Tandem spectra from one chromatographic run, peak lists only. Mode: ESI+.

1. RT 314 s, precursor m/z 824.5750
│ Peak m/z │ height │
│ 184.073 │ 9 │
│ 587.318 │ 1 │
│ 588.333 │ 1 │
│ 605.344 │ 1 │
│ 606.340 │ 1 │
│ 641.445 │ 2 │
│ 641.506 │ 3 │
│ 664.481 │ 1 │
│ 723.538 │ 5 │
│ 724.550 │ 1 │
│ 739.497 │ 2 │
│ 765.471 │ 1 │
│ 765.499 │ 2 │
│ 766.546 │ 2 │
│ 772.527 │ 1 │
│ 806.519 │ 1 │
│ 806.567 │ 13 │
│ 824.563 │ 100 │

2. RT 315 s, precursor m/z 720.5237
│ Peak m/z │ height │
│ 100.112 │ 2 │
│ 149.025 │ 1 │
│ 184.073 │ 5 │
│ 185.075 │ 1 │
│ 280.264 │ 1 │
│ 313.142 │ 1 │
│ 415.179 │ 1 │
│ 461.788 │ 1 │
│ 500.480 │ 6 │
│ 501.487 │ 1 │
│ 518.496 │ 6 │
│ 558.501 │ 1 │
│ 616.170 │ 2 │
│ 621.346 │ 33 │
│ 690.996 │ 5 │
│ 691.487 │ 1 │
│ 702.550 │ 1 │
│ 720.533 │ 100 │

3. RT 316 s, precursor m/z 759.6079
│ Peak m/z │ height │
│ 184.073 │ 21 │
│ 308.293 │ 1 │
│ 701.559 │ 100 │
│ 742.544 │ 2 │
│ 759.604 │ 28 │

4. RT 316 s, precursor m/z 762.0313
│ Peak m/z │ height │
│ 184.073 │ 15 │
│ 219.174 │ 27 │
│ 220.176 │ 11 │
│ 540.476 │ 4 │
│ 541.485 │ 3 │
│ 615.176 │ 4 │
│ 617.177 │ 3 │
│ 632.322 │ 3 │
│ 633.334 │ 13 │
│ 664.470 │ 6 │
│ 689.395 │ 14 │
│ 703.550 │ 4 │
│ 704.522 │ 100 │
│ 723.539 │ 18 │
│ 724.552 │ 6 │
│ 732.028 │ 6 │
│ 745.465 │ 15 │
│ 762.036 │ 21 │

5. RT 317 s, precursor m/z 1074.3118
│ Peak m/z │ height │
│ 540.475 │ 6 │
│ 541.487 │ 3 │
│ 616.167 │ 2 │
│ 664.468 │ 10 │
│ 665.476 │ 6 │
│ 684.179 │ 2 │
│ 723.538 │ 89 │
│ 724.541 │ 45 │
│ 725.529 │ 2 │
│ 726.514 │ 2 │
│ 728.515 │ 2 │
│ 850.536 │ 2 │
│ 1012.445 │ 3 │
│ 1014.436 │ 3 │
│ 1043.473 │ 2 │
│ 1043.551 │ 2 │
│ 1053.693 │ 2 │
│ 1074.318 │ 100 │

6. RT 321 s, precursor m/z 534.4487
│ Peak m/z │ height │
│ 70.070 │ 1 │
│ 88.080 │ 2 │
│ 88.114 │ 16 │
│ 102.128 │ 1 │
│ 106.087 │ 13 │
│ 165.090 │ 8 │
│ 383.351 │ 1 │
│ 397.036 │ 1 │
│ 429.374 │ 1 │
│ 439.122 │ 3 │
│ 476.283 │ 1 │
│ 493.190 │ 1 │
│ 493.217 │ 3 │
│ 517.244 │ 1 │
│ 534.450 │ 100 │

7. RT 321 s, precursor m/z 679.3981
│ Peak m/z │ height │
│ 59.063 │ 44 │
│ 184.073 │ 100 │
│ 185.076 │ 32 │
│ 186.080 │ 17 │
│ 617.172 │ 6 │
│ 618.179 │ 10 │
│ 619.179 │ 53 │
│ 621.344 │ 26 │
│ 677.221 │ 6 │

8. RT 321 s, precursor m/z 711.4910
│ Peak m/z │ height │
│ 59.064 │ 6 │
│ 528.474 │ 14 │
│ 652.466 │ 23 │
│ 709.219 │ 1 │
│ 711.501 │ 100 │

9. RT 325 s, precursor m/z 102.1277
│ Peak m/z │ height │
│ 53.005 │ 1 │
│ 57.073 │ 1 │
│ 58.070 │ 2 │
│ 60.048 │ 55 │
│ 60.084 │ 35 │
│ 74.099 │ 1 │
│ 84.085 │ 1 │
│ 102.129 │ 100 │

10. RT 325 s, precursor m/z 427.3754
│ Peak m/z │ height │
│ 59.064 │ 2 │
│ 71.094 │ 6 │
│ 102.124 │ 4 │
│ 121.096 │ 5 │
│ 139.110 │ 14 │
│ 139.121 │ 5 │
│ 149.098 │ 4 │
│ 157.117 │ 3 │
│ 185.116 │ 100 │
│ 203.131 │ 10 │
│ 315.253 │ 10 │
│ 340.222 │ 6 │
│ 410.402 │ 15 │
│ 427.371 │ 83 │

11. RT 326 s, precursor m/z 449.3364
│ Peak m/z │ height │
│ 57.075 │ 1 │
│ 59.064 │ 45 │
│ 85.103 │ 1 │
│ 150.026 │ 1 │
│ 151.027 │ 1 │
│ 165.090 │ 3 │
│ 166.094 │ 1 │
│ 166.099 │ 1 │
│ 167.106 │ 1 │
│ 350.340 │ 3 │
│ 407.372 │ 1 │
│ 431.381 │ 15 │
│ 449.340 │ 100 │

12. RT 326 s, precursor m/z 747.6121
│ Peak m/z │ height │
│ 184.074 │ 31 │
│ 687.330 │ 1 │
│ 689.556 │ 100 │
│ 729.600 │ 2 │

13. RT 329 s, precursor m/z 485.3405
│ Peak m/z │ height │
│ 59.063 │ 25 │
│ 88.118 │ 2 │
│ 467.324 │ 18 │
│ 467.452 │ 5 │
│ 468.454 │ 3 │
│ 485.347 │ 100 │

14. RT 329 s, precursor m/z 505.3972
│ Peak m/z │ height │
│ 59.063 │ 37 │
│ 88.114 │ 2 │
│ 114.087 │ 1 │
│ 115.084 │ 1 │
│ 149.019 │ 3 │
│ 165.086 │ 1 │
│ 219.175 │ 3 │
│ 392.286 │ 1 │
│ 470.382 │ 3 │
│ 487.426 │ 2 │
│ 505.397 │ 100 │

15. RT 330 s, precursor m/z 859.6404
│ Peak m/z │ height │
│ 59.065 │ 1 │
│ 413.265 │ 100 │
│ 469.334 │ 16 │
│ 469.366 │ 9 │
│ 599.489 │ 2 │
│ 752.514 │ 2 │
│ 777.516 │ 6 │
│ 799.548 │ 1 │
│ 801.667 │ 1 │
│ 842.526 │ 2 │

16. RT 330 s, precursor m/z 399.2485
│ Peak m/z │ height │
│ 55.059 │ 2 │
│ 57.075 │ 1 │
│ 59.062 │ 5 │
│ 88.114 │ 5 │
│ 101.103 │ 3 │
│ 102.130 │ 3 │
│ 143.011 │ 2 │
│ 199.070 │ 14 │
│ 296.298 │ 2 │
│ 299.162 │ 25 │
│ 312.196 │ 4 │
│ 338.969 │ 16 │
│ 339.147 │ 3 │
│ 364.357 │ 9 │
│ 381.335 │ 2 │
│ 381.375 │ 1 │
│ 382.368 │ 2 │
│ 399.250 │ 100 │

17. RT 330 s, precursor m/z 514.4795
│ Peak m/z │ height │
│ 88.113 │ 100 │
│ 133.087 │ 3 │
│ 183.158 │ 5 │
│ 413.252 │ 6 │
│ 413.278 │ 6 │
│ 479.441 │ 8 │
│ 497.440 │ 2 │

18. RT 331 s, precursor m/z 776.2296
│ Peak m/z │ height │
│ 184.075 │ 6 │
│ 266.998 │ 5 │
│ 281.050 │ 13 │
│ 297.084 │ 4 │
│ 341.014 │ 11 │
│ 355.068 │ 28 │
│ 371.102 │ 29 │
│ 429.088 │ 18 │
│ 445.117 │ 19 │
│ 503.104 │ 15 │
│ 593.452 │ 36 │
│ 616.165 │ 16 │
│ 617.182 │ 20 │
│ 717.445 │ 38 │
│ 730.524 │ 6 │
│ 741.189 │ 18 │
│ 749.561 │ 5 │
│ 776.226 │ 100 │

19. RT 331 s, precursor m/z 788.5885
│ Peak m/z │ height │
│ 184.074 │ 13 │
│ 599.501 │ 3 │
│ 730.537 │ 100 │
│ 788.587 │ 30 │

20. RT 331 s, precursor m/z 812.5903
│ Peak m/z │ height │
│ 184.073 │ 14 │
│ 339.290 │ 2 │
│ 405.307 │ 2 │
│ 422.225 │ 1 │
│ 569.461 │ 1 │
│ 601.535 │ 1 │
│ 625.505 │ 3 │
│ 626.516 │ 4 │
│ 627.519 │ 18 │
│ 693.409 │ 2 │
│ 693.449 │ 2 │
│ 703.516 │ 1 │
│ 752.497 │ 4 │
│ 752.526 │ 10 │
│ 753.430 │ 2 │
│ 753.525 │ 2 │
│ 754.535 │ 100 │
│ 794.598 │ 8 │

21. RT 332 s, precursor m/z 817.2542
│ Peak m/z │ height │
│ 179.105 │ 11 │
│ 184.073 │ 10 │
│ 219.174 │ 26 │
│ 220.177 │ 2 │
│ 308.125 │ 1 │
│ 318.177 │ 2 │
│ 424.228 │ 1 │
│ 470.228 │ 6 │
│ 526.295 │ 2 │
│ 582.348 │ 2 │
│ 632.321 │ 2 │
│ 688.375 │ 1 │
│ 688.395 │ 4 │
│ 730.534 │ 100 │
│ 744.467 │ 5 │
│ 754.505 │ 2 │
│ 800.518 │ 21 │
│ 817.254 │ 11 │

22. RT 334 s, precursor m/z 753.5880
│ Peak m/z │ height │
│ 146.982 │ 2 │
│ 184.073 │ 31 │
│ 548.472 │ 3 │
│ 569.446 │ 3 │
│ 570.456 │ 15 │
│ 693.448 │ 1 │
│ 694.447 │ 24 │
│ 735.568 │ 1 │
│ 751.131 │ 1 │
│ 753.582 │ 100 │

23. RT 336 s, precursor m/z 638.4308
│ Peak m/z │ height │
│ 88.113 │ 25 │
│ 213.161 │ 1 │
│ 215.143 │ 1 │
│ 223.051 │ 1 │
│ 271.206 │ 2 │
│ 279.115 │ 2 │
│ 335.172 │ 2 │
│ 397.064 │ 1 │
│ 453.120 │ 4 │
│ 509.185 │ 12 │
│ 565.245 │ 11 │
│ 621.309 │ 59 │
│ 638.431 │ 100 │

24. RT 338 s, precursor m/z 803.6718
│ Peak m/z │ height │
│ 184.073 │ 1 │
│ 203.142 │ 3 │
│ 204.147 │ 3 │
│ 219.174 │ 100 │
│ 220.177 │ 88 │
│ 221.181 │ 36 │
│ 413.267 │ 2 │
│ 618.344 │ 1 │
│ 620.473 │ 3 │
│ 674.407 │ 2 │
│ 729.467 │ 1 │
│ 730.468 │ 8 │
│ 744.464 │ 2 │
│ 785.531 │ 1 │
│ 786.532 │ 49 │
│ 800.984 │ 2 │

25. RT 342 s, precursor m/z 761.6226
│ Peak m/z │ height │
│ 184.073 │ 27 │
│ 310.309 │ 2 │
│ 703.572 │ 100 │
│ 744.543 │ 2 │

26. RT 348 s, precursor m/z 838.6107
│ Peak m/z │ height │
│ 184.073 │ 10 │
│ 577.514 │ 2 │
│ 578.522 │ 11 │
│ 780.550 │ 100 │
│ 838.606 │ 27 │

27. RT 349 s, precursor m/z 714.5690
│ Peak m/z │ height │
│ 184.073 │ 49 │
│ 542.490 │ 17 │
│ 543.490 │ 2 │
│ 573.484 │ 100 │
│ 599.500 │ 2 │
│ 666.481 │ 27 │
│ 667.485 │ 4 │
│ 697.448 │ 1 │
│ 697.508 │ 1 │
│ 703.571 │ 90 │
│ 704.573 │ 18 │
│ 706.530 │ 4 │
│ 707.544 │ 2 │

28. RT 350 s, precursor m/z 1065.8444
│ Peak m/z │ height │
│ 184.074 │ 18 │
│ 666.497 │ 11 │
│ 703.546 │ 18 │
│ 703.569 │ 100 │
│ 706.531 │ 16 │
│ 725.540 │ 72 │
│ 725.572 │ 12 │
│ 744.560 │ 23 │
│ 768.560 │ 9 │
│ 782.540 │ 9 │
│ 782.561 │ 42 │
│ 782.587 │ 17 │
│ 783.546 │ 9 │
│ 783.576 │ 13 │
│ 804.553 │ 24 │
│ 805.553 │ 25 │
│ 806.551 │ 27 │
│ 806.588 │ 26 │

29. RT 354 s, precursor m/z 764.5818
│ Peak m/z │ height │
│ 184.073 │ 66 │
│ 337.274 │ 8 │
│ 526.329 │ 2 │
│ 568.505 │ 2 │
│ 579.531 │ 2 │
│ 617.177 │ 2 │
│ 623.502 │ 100 │
│ 692.499 │ 3 │
│ 706.534 │ 15 │
│ 725.555 │ 2 │
│ 751.569 │ 12 │

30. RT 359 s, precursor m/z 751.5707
│ Peak m/z │ height │
│ 184.074 │ 1 │
│ 568.504 │ 12 │
│ 692.496 │ 23 │
│ 751.568 │ 100 │

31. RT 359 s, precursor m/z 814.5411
│ Peak m/z │ height │
│ 184.072 │ 22 │
│ 342.308 │ 2 │
│ 504.336 │ 1 │
│ 624.481 │ 1 │
│ 625.510 │ 2 │
│ 627.532 │ 2 │
│ 628.521 │ 2 │
│ 628.550 │ 1 │
│ 629.496 │ 1 │
│ 629.537 │ 16 │
│ 673.511 │ 10 │
│ 755.505 │ 1 │
│ 756.524 │ 2 │
│ 756.553 │ 6 │
│ 758.569 │ 1 │
│ 806.563 │ 100 │

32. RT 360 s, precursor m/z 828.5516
│ Peak m/z │ height │
│ 146.981 │ 1 │
│ 623.499 │ 2 │
│ 645.482 │ 14 │
│ 769.474 │ 19 │
│ 770.563 │ 1 │
│ 828.546 │ 100 │

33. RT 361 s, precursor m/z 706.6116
│ Peak m/z │ height │
│ 86.098 │ 1 │
│ 125.000 │ 3 │
│ 184.073 │ 100 │
│ 185.077 │ 27 │
│ 688.579 │ 1 │
│ 704.337 │ 2 │

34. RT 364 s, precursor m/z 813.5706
│ Peak m/z │ height │
│ 184.073 │ 1 │
│ 341.306 │ 6 │
│ 342.310 │ 5 │
│ 627.534 │ 11 │
│ 628.537 │ 100 │

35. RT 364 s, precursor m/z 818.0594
│ Peak m/z │ height │
│ 184.074 │ 60 │
│ 185.077 │ 6 │
│ 645.488 │ 18 │
│ 646.488 │ 9 │
│ 758.565 │ 6 │
│ 759.571 │ 72 │
│ 760.577 │ 38 │
│ 769.478 │ 12 │
│ 770.476 │ 11 │
│ 782.576 │ 7 │
│ 804.550 │ 12 │
│ 805.551 │ 9 │
│ 806.567 │ 100 │
│ 807.572 │ 85 │
│ 808.581 │ 23 │
│ 809.595 │ 14 │
│ 810.597 │ 4 │
│ 818.055 │ 39 │

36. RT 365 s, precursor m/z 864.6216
│ Peak m/z │ height │
│ 184.074 │ 10 │
│ 284.295 │ 1 │
│ 522.525 │ 17 │
│ 540.536 │ 36 │
│ 603.533 │ 1 │
│ 604.542 │ 3 │
│ 679.545 │ 1 │
│ 679.568 │ 1 │
│ 782.561 │ 1 │
│ 806.569 │ 100 │
│ 846.626 │ 2 │
│ 864.628 │ 68 │

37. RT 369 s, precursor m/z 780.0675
│ Peak m/z │ height │
│ 146.982 │ 2 │
│ 184.073 │ 54 │
│ 185.076 │ 8 │
│ 186.077 │ 1 │
│ 575.504 │ 4 │
│ 597.484 │ 17 │
│ 721.476 │ 26 │
│ 758.567 │ 61 │
│ 759.570 │ 100 │
│ 760.571 │ 52 │
│ 761.578 │ 2 │

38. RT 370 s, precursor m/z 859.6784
│ Peak m/z │ height │
│ 184.073 │ 16 │
│ 758.565 │ 100 │
│ 759.568 │ 9 │
│ 760.574 │ 2 │

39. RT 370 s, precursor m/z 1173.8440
│ Peak m/z │ height │
│ 184.073 │ 16 │
│ 758.569 │ 100 │
│ 759.571 │ 37 │
│ 771.466 │ 4 │
│ 780.544 │ 56 │
│ 781.545 │ 27 │
│ 782.558 │ 41 │
│ 783.574 │ 21 │
│ 784.577 │ 4 │
│ 804.523 │ 5 │
│ 806.546 │ 8 │
│ 808.581 │ 34 │
│ 809.571 │ 6 │
│ 809.593 │ 7 │
│ 830.557 │ 35 │
│ 831.563 │ 19 │
│ 832.587 │ 7 │
│ 1173.837 │ 48 │

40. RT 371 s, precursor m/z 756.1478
│ Peak m/z │ height │
│ 125.006 │ 3 │
│ 184.073 │ 100 │
│ 185.074 │ 8 │
│ 575.519 │ 3 │
│ 615.545 │ 3 │
│ 731.597 │ 2 │
│ 738.600 │ 5 │
│ 753.585 │ 2 │

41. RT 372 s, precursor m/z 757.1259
│ Peak m/z │ height │
│ 124.995 │ 2 │
│ 184.073 │ 100 │
│ 185.075 │ 17 │
│ 186.079 │ 5 │
│ 496.340 │ 2 │
│ 575.503 │ 3 │
│ 576.503 │ 3 │
│ 616.539 │ 5 │
│ 733.567 │ 6 │
│ 738.586 │ 1 │
│ 754.614 │ 2 │
│ 755.554 │ 4 │

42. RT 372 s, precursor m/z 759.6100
│ Peak m/z │ height │
│ 86.098 │ 5 │
│ 125.000 │ 11 │
│ 166.063 │ 2 │
│ 184.072 │ 100 │
│ 184.857 │ 5 │
│ 184.961 │ 6 │
│ 185.075 │ 40 │
│ 496.339 │ 3 │
│ 497.342 │ 4 │
│ 503.331 │ 2 │
│ 576.504 │ 3 │
│ 757.147 │ 20 │

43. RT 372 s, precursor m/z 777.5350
│ Peak m/z │ height │
│ 184.074 │ 4 │
│ 478.327 │ 8 │
│ 479.334 │ 1 │
│ 490.297 │ 1 │
│ 502.330 │ 10 │
│ 503.333 │ 1 │
│ 575.499 │ 3 │
│ 592.534 │ 5 │
│ 636.507 │ 1 │
│ 637.420 │ 1 │
│ 649.421 │ 3 │
│ 649.922 │ 1 │
│ 664.264 │ 1 │
│ 737.441 │ 2 │
│ 758.573 │ 4 │
│ 759.573 │ 2 │
│ 772.518 │ 1 │
│ 777.539 │ 100 │

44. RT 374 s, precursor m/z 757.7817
│ Peak m/z │ height │
│ 125.000 │ 2 │
│ 184.073 │ 100 │
│ 185.078 │ 4 │
│ 186.075 │ 1 │
│ 496.335 │ 2 │
│ 756.133 │ 3 │
│ 756.176 │ 1 │

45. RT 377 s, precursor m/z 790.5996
│ Peak m/z │ height │
│ 125.000 │ 2 │
│ 184.073 │ 89 │
│ 480.344 │ 2 │
│ 550.328 │ 6 │
│ 649.518 │ 100 │
│ 788.050 │ 4 │

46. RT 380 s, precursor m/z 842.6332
│ Peak m/z │ height │
│ 184.073 │ 12 │
│ 784.583 │ 100 │
│ 842.629 │ 32 │

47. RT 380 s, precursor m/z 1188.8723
│ Peak m/z │ height │
│ 184.074 │ 10 │
│ 624.501 │ 2 │
│ 747.501 │ 2 │
│ 748.498 │ 3 │
│ 782.563 │ 1 │
│ 784.583 │ 100 │
│ 785.586 │ 70 │
│ 786.594 │ 18 │
│ 787.599 │ 3 │
│ 806.565 │ 24 │
│ 807.569 │ 38 │
│ 808.577 │ 63 │
│ 809.582 │ 25 │
│ 810.583 │ 2 │
│ 834.606 │ 1 │
│ 1188.860 │ 34 │

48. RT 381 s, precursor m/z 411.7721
│ Peak m/z │ height │
│ 86.098 │ 1 │
│ 110.979 │ 3 │
│ 154.030 │ 1 │
│ 162.942 │ 3 │
│ 163.013 │ 7 │
│ 184.068 │ 1 │
│ 195.071 │ 2 │
│ 224.107 │ 1 │
│ 295.189 │ 6 │
│ 319.193 │ 22 │
│ 319.219 │ 4 │
│ 321.205 │ 4 │
│ 321.219 │ 2 │
│ 345.209 │ 100 │
│ 411.769 │ 31 │

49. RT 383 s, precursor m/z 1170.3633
│ Peak m/z │ height │
│ 184.071 │ 7 │
│ 766.576 │ 9 │
│ 768.579 │ 2 │
│ 772.575 │ 48 │
│ 773.591 │ 7 │
│ 778.087 │ 1 │
│ 784.582 │ 100 │
│ 785.549 │ 2 │
│ 785.582 │ 8 │
│ 785.599 │ 3 │
│ 785.617 │ 2 │
│ 786.587 │ 5 │
│ 796.569 │ 1 │
│ 806.562 │ 2 │
│ 808.584 │ 10 │
│ 809.580 │ 3 │
│ 810.596 │ 3 │
│ 1170.358 │ 45 │

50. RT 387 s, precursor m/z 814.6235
│ Peak m/z │ height │
│ 184.074 │ 59 │
│ 185.077 │ 14 │
│ 186.079 │ 13 │
│ 628.549 │ 4 │
│ 629.545 │ 100 │
│ 631.500 │ 3 │
│ 754.596 │ 6 │
│ 755.495 │ 23 │
│ 758.564 │ 76 │
│ 796.578 │ 3 │
│ 810.600 │ 7 │

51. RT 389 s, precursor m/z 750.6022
│ Peak m/z │ height │
│ 184.072 │ 16 │
│ 267.287 │ 3 │
│ 280.271 │ 3 │
│ 363.289 │ 3 │
│ 364.260 │ 30 │
│ 365.264 │ 42 │
│ 366.266 │ 20 │
│ 385.273 │ 49 │
│ 386.277 │ 100 │
│ 387.279 │ 68 │
│ 509.284 │ 6 │
│ 510.287 │ 5 │
│ 607.503 │ 3 │
│ 608.511 │ 6 │
│ 609.515 │ 60 │
│ 732.518 │ 8 │
│ 734.563 │ 3 │
│ 742.563 │ 4 │

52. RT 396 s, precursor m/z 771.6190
│ Peak m/z │ height │
│ 184.074 │ 82 │
│ 185.076 │ 12 │
│ 577.517 │ 3 │
│ 599.499 │ 10 │
│ 723.488 │ 16 │
│ 724.496 │ 2 │
│ 760.583 │ 100 │
│ 761.584 │ 20 │
│ 762.590 │ 3 │
│ 763.591 │ 3 │
│ 769.141 │ 2 │

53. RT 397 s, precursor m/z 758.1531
│ Peak m/z │ height │
│ 124.999 │ 2 │
│ 184.073 │ 100 │
│ 185.076 │ 11 │
│ 739.608 │ 1 │
│ 740.610 │ 4 │
│ 756.195 │ 1 │

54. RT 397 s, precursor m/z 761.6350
│ Peak m/z │ height │
│ 86.098 │ 5 │
│ 125.000 │ 11 │
│ 184.072 │ 100 │
│ 184.856 │ 5 │
│ 184.962 │ 6 │
│ 185.075 │ 37 │
│ 496.338 │ 3 │
│ 497.341 │ 4 │
│ 505.345 │ 2 │
│ 578.519 │ 3 │
│ 759.155 │ 20 │

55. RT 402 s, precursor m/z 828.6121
│ Peak m/z │ height │
│ 184.073 │ 14 │
│ 769.516 │ 1 │
│ 770.602 │ 13 │
│ 772.578 │ 1 │
│ 786.621 │ 1 │
│ 808.579 │ 1 │
│ 810.602 │ 1 │
│ 811.598 │ 1 │
│ 820.614 │ 1 │
│ 828.610 │ 100 │

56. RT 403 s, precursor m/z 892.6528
│ Peak m/z │ height │
│ 143.121 │ 6 │
│ 184.074 │ 31 │
│ 526.314 │ 13 │
│ 550.543 │ 6 │
│ 568.553 │ 11 │
│ 810.574 │ 38 │
│ 810.610 │ 16 │
│ 819.080 │ 6 │
│ 832.576 │ 13 │
│ 832.599 │ 12 │
│ 833.513 │ 6 │
│ 833.560 │ 6 │
│ 834.587 │ 100 │
│ 834.619 │ 57 │
│ 836.593 │ 8 │
│ 857.703 │ 6 │
│ 874.659 │ 6 │
│ 892.659 │ 97 │

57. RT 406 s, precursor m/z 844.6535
│ Peak m/z │ height │
│ 184.073 │ 13 │
│ 786.598 │ 100 │
│ 810.594 │ 1 │

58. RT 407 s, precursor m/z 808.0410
│ Peak m/z │ height │
│ 146.982 │ 2 │
│ 184.074 │ 40 │
│ 185.076 │ 5 │
│ 186.079 │ 1 │
│ 603.535 │ 3 │
│ 625.515 │ 15 │
│ 749.507 │ 21 │
│ 786.598 │ 67 │
│ 787.601 │ 100 │
│ 788.605 │ 48 │

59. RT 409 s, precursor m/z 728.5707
│ Peak m/z │ height │
│ 236.236 │ 4 │
│ 264.268 │ 2 │
│ 306.277 │ 1 │
│ 337.273 │ 3 │
│ 338.274 │ 5 │
│ 339.280 │ 4 │
│ 363.290 │ 3 │
│ 364.291 │ 6 │
│ 365.262 │ 2 │
│ 365.294 │ 3 │
│ 366.261 │ 1 │
│ 390.276 │ 2 │
│ 391.278 │ 3 │
│ 392.281 │ 2 │
│ 530.523 │ 2 │
│ 548.538 │ 7 │
│ 587.535 │ 100 │
│ 710.589 │ 16 │

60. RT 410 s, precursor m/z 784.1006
│ Peak m/z │ height │
│ 124.999 │ 3 │
│ 184.073 │ 100 │
│ 185.076 │ 12 │
│ 782.558 │ 3 │

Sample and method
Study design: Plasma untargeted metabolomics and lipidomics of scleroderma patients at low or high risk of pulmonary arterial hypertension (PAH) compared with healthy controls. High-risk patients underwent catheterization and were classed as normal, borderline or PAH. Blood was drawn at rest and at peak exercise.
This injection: run type: pooled QC; method: reversed-phase LC-MS, positive mode, QTOF
Title: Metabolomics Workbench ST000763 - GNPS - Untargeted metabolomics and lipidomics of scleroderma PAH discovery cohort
